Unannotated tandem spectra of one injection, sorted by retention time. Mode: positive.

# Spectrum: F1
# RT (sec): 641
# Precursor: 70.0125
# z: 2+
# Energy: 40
m/z;abundance
68.137;100
END

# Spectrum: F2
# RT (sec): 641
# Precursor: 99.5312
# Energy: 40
m/z;abundance
56.965;64
72.045;98
83.013;100
END

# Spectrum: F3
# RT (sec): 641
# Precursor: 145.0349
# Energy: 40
m/z;abundance
56.965;2
60.958;10
62.929;72
78.997;4
81.014;6
84.960;8
85.028;3
90.020;14
97.008;11
121.966;100
122.019;59
122.970;2
END

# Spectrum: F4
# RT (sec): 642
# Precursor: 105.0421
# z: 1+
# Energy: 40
m/z;abundance
58.065;18
60.958;100
64.016;49
81.014;16
90.020;30
105.045;61
END

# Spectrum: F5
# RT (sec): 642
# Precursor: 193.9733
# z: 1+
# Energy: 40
m/z;abundance
58.065;15
95.069;14
135.044;100
END

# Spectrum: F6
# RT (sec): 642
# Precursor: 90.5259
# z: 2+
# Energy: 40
m/z;abundance
53.093;40
56.965;100
57.140;44
67.510;45
70.688;38
77.997;42
82.476;45
114.347;40
115.154;41
END

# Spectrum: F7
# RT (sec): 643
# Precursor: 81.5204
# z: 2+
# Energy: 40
m/z;abundance
50.002;65
50.676;54
54.034;91
56.965;100
70.008;65
108.340;53
130.080;58
END

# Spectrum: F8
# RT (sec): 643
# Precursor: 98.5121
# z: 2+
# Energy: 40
m/z;abundance
56.050;18
56.965;65
57.045;100
57.053;19
59.704;11
66.807;11
70.901;12
72.044;53
87.004;18
113.963;15
152.161;12
191.287;11
191.878;13
END

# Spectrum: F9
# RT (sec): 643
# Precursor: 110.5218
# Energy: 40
m/z;abundance
56.965;3
72.937;3
77.999;2
87.004;100
88.004;19
90.947;2
96.009;27
97.009;30
108.958;2
END

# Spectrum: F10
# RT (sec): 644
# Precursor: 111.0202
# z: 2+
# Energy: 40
m/z;abundance
56.965;18
61.782;4
66.525;3
72.937;5
76.515;18
77.999;4
85.520;7
87.004;100
87.505;6
88.004;43
90.948;4
96.009;41
97.009;62
98.007;19
98.512;7
106.015;6
113.964;41
115.964;15
117.959;4
131.974;26
133.975;8
207.934;4
END

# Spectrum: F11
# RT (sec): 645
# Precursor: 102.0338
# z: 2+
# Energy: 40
m/z;abundance
56.965;100
58.505;7
59.061;13
60.045;64
61.040;11
67.510;42
76.515;40
79.018;21
85.520;4
88.023;33
END

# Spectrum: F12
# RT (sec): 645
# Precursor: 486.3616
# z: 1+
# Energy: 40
m/z;abundance
57.070;100
89.060;90
102.966;87
117.878;83
393.911;79
END

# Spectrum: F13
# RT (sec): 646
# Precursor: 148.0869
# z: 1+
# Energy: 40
m/z;abundance
64.928;84
123.964;100
124.015;23
130.947;11
148.087;48
END

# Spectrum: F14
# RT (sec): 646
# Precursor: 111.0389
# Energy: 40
m/z;abundance
56.965;7
72.937;8
77.013;4
77.998;4
87.004;100
88.004;32
88.021;4
90.948;5
92.076;4
95.042;4
96.009;23
97.010;41
98.007;5
106.015;4
END

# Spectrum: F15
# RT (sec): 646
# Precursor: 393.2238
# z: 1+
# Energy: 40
m/z;abundance
56.338;15
92.469;16
96.845;16
153.147;18
375.217;23
393.225;100
END

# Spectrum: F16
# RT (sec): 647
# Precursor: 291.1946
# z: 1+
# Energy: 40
m/z;abundance
52.912;49
67.054;100
83.308;54
96.234;52
97.369;55
167.222;64
END

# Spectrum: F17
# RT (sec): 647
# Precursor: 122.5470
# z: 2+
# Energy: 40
m/z;abundance
56.965;80
58.505;11
67.510;37
70.013;7
76.515;38
79.018;76
79.520;3
85.521;5
88.023;100
88.525;4
90.526;5
97.029;9
99.531;6
END

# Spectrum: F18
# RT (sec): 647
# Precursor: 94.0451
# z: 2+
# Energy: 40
m/z;abundance
59.521;16
60.022;2
62.024;3
68.526;12
71.029;100
71.530;13
72.028;7
80.034;44
80.535;5
81.033;3
82.537;11
100.024;4
118.035;3
END

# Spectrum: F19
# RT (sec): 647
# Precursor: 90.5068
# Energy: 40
m/z;abundance
52.267;21
56.965;100
61.652;22
67.510;23
END

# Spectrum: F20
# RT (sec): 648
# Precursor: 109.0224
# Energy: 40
m/z;abundance
71.940;2
72.937;6
74.998;7
77.999;5
84.003;4
86.006;11
87.004;100
90.948;4
96.009;22
98.014;2
END

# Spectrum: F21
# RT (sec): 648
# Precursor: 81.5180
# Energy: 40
m/z;abundance
54.034;100
55.188;21
56.965;41
67.510;24
73.631;19
74.776;18
76.515;29
END

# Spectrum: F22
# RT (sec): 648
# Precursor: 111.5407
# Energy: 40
m/z;abundance
56.965;13
86.018;10
86.919;7
87.004;9
88.004;56
89.002;11
97.010;100
98.007;62
END

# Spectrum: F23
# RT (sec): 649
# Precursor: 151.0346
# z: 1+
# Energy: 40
m/z;abundance
50.912;4
68.957;4
68.982;4
86.993;5
87.004;17
88.004;72
91.054;8
92.077;5
96.009;5
97.010;100
100.024;10
105.003;20
106.015;9
110.020;5
111.020;5
114.119;4
115.964;23
118.035;10
123.014;7
128.020;24
133.975;24
146.030;19
END

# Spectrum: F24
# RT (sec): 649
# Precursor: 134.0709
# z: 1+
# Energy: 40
m/z;abundance
50.912;5
73.099;5
80.034;5
89.002;9
90.001;42
91.000;20
98.007;12
99.006;100
100.006;29
108.012;6
117.960;5
119.957;23
120.965;10
134.071;33
END

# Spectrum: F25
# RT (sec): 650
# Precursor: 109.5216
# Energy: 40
m/z;abundance
71.940;2
72.937;5
74.998;5
77.998;4
84.003;3
86.006;5
87.004;100
90.948;4
96.009;22
END

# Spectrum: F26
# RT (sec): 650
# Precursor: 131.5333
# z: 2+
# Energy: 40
m/z;abundance
56.965;6
76.515;13
85.520;10
86.096;7
87.004;24
88.004;59
88.023;10
89.002;15
96.009;6
97.010;100
97.511;5
98.007;26
98.512;4
99.512;22
100.510;5
106.015;12
108.517;9
113.963;4
115.964;16
116.972;8
117.959;4
133.975;18
END

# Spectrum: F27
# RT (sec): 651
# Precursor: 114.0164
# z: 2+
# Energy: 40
m/z;abundance
59.521;9
62.024;3
68.527;6
71.029;100
71.530;5
74.060;2
80.034;46
80.535;3
82.537;14
91.001;4
91.542;4
100.024;3
END

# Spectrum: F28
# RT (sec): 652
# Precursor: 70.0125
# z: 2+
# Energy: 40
m/z;abundance
74.048;100
96.094;93
137.851;94
END

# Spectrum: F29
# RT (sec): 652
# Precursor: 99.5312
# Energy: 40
m/z;abundance
68.046;52
92.076;100
96.036;57
END

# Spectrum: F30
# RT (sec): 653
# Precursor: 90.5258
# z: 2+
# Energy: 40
m/z;abundance
50.649;23
56.965;100
57.141;24
62.062;23
67.336;27
76.515;47
77.533;24
85.542;25
END

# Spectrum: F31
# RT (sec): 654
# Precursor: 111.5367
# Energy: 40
m/z;abundance
56.965;15
61.079;8
88.004;19
89.002;17
97.010;100
98.007;48
106.015;11
END

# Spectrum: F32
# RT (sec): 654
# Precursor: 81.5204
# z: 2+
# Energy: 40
m/z;abundance
54.034;100
56.965;42
70.050;44
76.514;49
96.437;40
99.143;40
161.634;40
END

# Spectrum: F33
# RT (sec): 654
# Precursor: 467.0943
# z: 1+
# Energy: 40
m/z;abundance
70.969;14
275.072;14
338.219;15
406.362;14
467.091;100
END

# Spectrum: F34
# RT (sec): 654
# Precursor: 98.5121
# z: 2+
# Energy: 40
m/z;abundance
51.722;11
56.050;26
56.965;62
57.045;100
57.053;20
64.052;10
71.049;20
72.045;14
87.004;19
89.800;10
116.995;15
139.537;10
155.966;9
165.353;10
END

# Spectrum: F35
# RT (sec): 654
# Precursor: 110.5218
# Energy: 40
m/z;abundance
56.965;3
72.937;3
77.999;3
87.004;100
88.004;23
96.009;38
97.010;30
106.015;5
END

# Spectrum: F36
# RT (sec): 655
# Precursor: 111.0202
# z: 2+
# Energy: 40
m/z;abundance
56.965;18
68.735;4
76.515;27
77.013;4
77.999;4
85.521;15
87.004;100
87.505;8
88.004;33
88.085;4
88.503;8
89.002;5
96.009;21
97.010;62
98.007;30
98.512;5
101.789;4
106.015;9
113.964;39
115.964;24
131.974;17
133.975;6
END

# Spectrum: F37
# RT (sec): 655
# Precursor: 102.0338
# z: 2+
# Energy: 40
m/z;abundance
56.965;100
58.505;11
59.061;13
60.045;80
61.040;12
61.048;2
67.510;32
76.515;51
79.018;25
85.520;4
88.023;42
END

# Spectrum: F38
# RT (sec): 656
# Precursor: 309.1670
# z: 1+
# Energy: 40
m/z;abundance
51.565;80
70.635;100
88.456;93
92.083;94
94.508;94
112.342;93
112.407;87
152.559;98
193.421;91
205.886;91
221.319;96
224.790;91
END

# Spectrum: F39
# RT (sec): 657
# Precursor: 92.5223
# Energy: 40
m/z;abundance
73.782;87
79.475;97
86.511;100
END

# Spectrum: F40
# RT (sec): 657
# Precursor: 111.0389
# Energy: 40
m/z;abundance
56.965;19
61.931;4
72.937;7
87.004;100
88.004;56
89.002;5
96.010;19
97.010;76
98.007;11
END

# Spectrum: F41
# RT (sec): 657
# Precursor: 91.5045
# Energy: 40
m/z;abundance
51.945;88
53.999;78
56.965;100
73.024;68
END

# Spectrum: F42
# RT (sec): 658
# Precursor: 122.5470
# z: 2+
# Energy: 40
m/z;abundance
56.965;77
58.505;9
67.510;35
70.013;7
76.515;36
79.018;78
79.520;3
85.521;4
88.023;100
88.525;4
90.526;5
97.029;8
99.531;6
END

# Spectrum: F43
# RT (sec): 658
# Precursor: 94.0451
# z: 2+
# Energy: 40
m/z;abundance
50.516;2
59.521;16
62.024;4
68.526;11
71.029;100
71.530;13
72.028;7
80.034;43
80.535;6
81.033;3
82.537;10
83.038;2
100.024;4
118.035;3
END

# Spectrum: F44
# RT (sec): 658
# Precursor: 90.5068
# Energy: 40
m/z;abundance
56.965;100
60.357;22
61.506;23
67.510;28
76.515;36
END

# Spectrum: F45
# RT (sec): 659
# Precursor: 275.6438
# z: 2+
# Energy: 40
m/z;abundance
74.903;89
81.070;97
83.878;91
220.586;95
227.105;100
283.854;91
END

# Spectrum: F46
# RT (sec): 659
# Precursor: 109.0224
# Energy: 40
m/z;abundance
71.940;3
72.937;4
74.998;10
77.999;5
84.003;7
86.007;13
87.004;100
96.009;28
98.013;4
END

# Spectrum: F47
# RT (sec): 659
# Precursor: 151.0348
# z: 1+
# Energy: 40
m/z;abundance
51.978;2
68.953;3
74.025;2
87.004;6
88.004;64
91.054;5
97.010;100
100.024;6
105.003;12
106.015;15
111.020;5
115.964;17
116.972;7
118.035;4
123.014;5
128.019;5
133.975;20
146.030;4
END

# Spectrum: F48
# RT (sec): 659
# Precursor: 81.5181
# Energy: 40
m/z;abundance
54.034;100
56.965;100
70.268;42
76.515;52
END

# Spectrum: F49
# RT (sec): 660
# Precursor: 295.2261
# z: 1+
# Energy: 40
m/z;abundance
56.965;89
73.979;76
86.096;92
134.104;78
189.087;73
295.227;100
END

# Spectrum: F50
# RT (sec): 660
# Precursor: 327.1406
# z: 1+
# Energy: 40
m/z;abundance
50.182;54
60.703;60
70.579;59
88.253;70
89.528;54
92.077;100
166.373;63
179.488;69
197.076;87
212.286;59
231.604;64
END

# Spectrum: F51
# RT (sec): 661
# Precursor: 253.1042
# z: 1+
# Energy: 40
m/z;abundance
56.893;90
70.713;95
75.225;90
121.474;94
136.235;90
139.584;100
167.827;95
206.224;95
END

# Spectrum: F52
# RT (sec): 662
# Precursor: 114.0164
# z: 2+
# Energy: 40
m/z;abundance
59.521;8
62.024;3
68.527;7
71.029;100
71.530;6
74.060;2
80.034;43
80.535;3
82.537;16
91.001;5
91.542;2
99.006;2
100.006;2
END

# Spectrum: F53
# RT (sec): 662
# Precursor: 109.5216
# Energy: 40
m/z;abundance
72.937;5
74.998;7
77.999;6
84.003;3
86.007;4
87.004;100
90.948;3
96.009;23
END

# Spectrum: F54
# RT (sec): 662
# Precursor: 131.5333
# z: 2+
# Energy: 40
m/z;abundance
56.965;5
76.515;11
85.521;8
87.004;20
88.004;58
88.023;7
89.002;13
96.009;4
97.010;100
97.512;6
98.007;25
99.512;23
100.510;5
106.015;15
108.517;9
113.963;3
115.964;18
116.972;8
117.959;4
133.974;17
135.970;3
138.980;3
END

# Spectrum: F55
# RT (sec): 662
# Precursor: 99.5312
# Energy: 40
m/z;abundance
57.045;100
83.593;77
END

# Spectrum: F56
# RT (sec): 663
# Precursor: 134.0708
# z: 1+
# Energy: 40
m/z;abundance
71.029;18
80.995;6
89.002;19
90.001;72
91.001;19
98.007;10
99.006;100
100.006;35
119.957;22
121.957;7
134.071;37
END

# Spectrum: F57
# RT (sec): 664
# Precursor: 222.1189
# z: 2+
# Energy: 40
m/z;abundance
53.577;45
55.067;47
55.189;47
55.946;45
60.532;44
92.077;100
97.108;44
110.072;46
122.246;52
219.563;54
324.181;51
368.088;55
END

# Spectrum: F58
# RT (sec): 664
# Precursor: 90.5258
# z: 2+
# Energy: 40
m/z;abundance
56.965;100
57.892;25
63.780;32
76.515;50
92.083;30
99.468;24
101.640;27
118.030;26
END

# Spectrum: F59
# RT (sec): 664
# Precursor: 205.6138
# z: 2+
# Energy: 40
m/z;abundance
56.412;66
107.061;100
112.505;92
124.087;83
249.579;100
258.496;80
276.425;91
362.365;79
397.525;80
END

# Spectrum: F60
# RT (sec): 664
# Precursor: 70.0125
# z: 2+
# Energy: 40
m/z;abundance
89.652;92
92.077;100
102.709;95
END

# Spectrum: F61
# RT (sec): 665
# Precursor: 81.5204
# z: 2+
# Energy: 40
m/z;abundance
54.034;100
54.473;22
56.965;51
62.463;23
67.510;37
77.876;20
103.030;27
END

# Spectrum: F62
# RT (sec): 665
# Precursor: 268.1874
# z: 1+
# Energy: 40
m/z;abundance
91.918;29
178.123;27
182.094;28
250.179;34
268.188;100
END

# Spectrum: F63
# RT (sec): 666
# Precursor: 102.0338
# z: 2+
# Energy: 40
m/z;abundance
56.965;100
58.505;8
59.061;12
60.045;80
61.040;16
61.048;3
67.510;48
70.013;4
76.515;45
79.018;31
85.520;4
88.023;29
END

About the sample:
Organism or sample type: Canis lupus familiaris
Instrument: Thermo Q Exactive Orbitrap
Material: serum
Sample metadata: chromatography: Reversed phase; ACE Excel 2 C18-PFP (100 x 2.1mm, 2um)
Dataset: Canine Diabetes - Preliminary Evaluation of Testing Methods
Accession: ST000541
